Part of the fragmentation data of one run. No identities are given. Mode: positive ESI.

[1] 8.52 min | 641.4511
641.451   999
639.446   112
305.163   86
117.093   62
175.136   48
638.449   44
233.178   40
447.301   34
211.099   28
365.349   27

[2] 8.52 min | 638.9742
637.440   999
117.094   834
175.138   799
636.435   713
635.431   666
635.488   655
636.498   493
305.164   324
313.203   266
233.178   234

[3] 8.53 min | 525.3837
523.372   999
525.387   819
211.099   168
522.360   100
313.283   49
267.125   47

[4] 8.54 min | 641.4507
641.450   999
639.442   98
305.164   60
117.094   55
175.135   38
638.441   32
447.303   28
563.388   26
389.258   26
505.344   26

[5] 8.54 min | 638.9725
117.093   999
637.436   913
175.138   657
636.432   597
635.432   536
389.258   360
233.178   356
505.346   350
331.221   297
563.391   290

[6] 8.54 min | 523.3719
523.371   999
521.358   700
211.098   133
313.282   79
520.385   70
309.284   64
310.292   58
209.084   53
267.125   41
520.346   32

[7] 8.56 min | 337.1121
337.113   999
335.193   106
156.101   27

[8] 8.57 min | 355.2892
355.290   999
353.231   55

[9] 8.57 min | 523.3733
523.372   999
521.357   284
520.380   84
309.283   73
211.101   51
209.083   49
521.309   45
313.281   31
310.292   30
508.387   18

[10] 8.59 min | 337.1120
337.113   999
335.190   170
135.002   37

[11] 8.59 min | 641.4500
641.451   999
117.093   46
447.302   41
389.260   36
175.137   36
505.346   32
621.428   29
639.465   28
563.391   22
305.163   22

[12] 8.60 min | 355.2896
355.290   999
353.265   52
163.080   43
105.036   41

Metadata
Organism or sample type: Homo sapiens
Acquired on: impact
Study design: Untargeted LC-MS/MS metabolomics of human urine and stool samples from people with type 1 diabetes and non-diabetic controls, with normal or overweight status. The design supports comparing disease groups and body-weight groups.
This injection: method: C18 RP-UHPLC, positive mode, Bruker Maxis Impact; material: Stool
Dataset: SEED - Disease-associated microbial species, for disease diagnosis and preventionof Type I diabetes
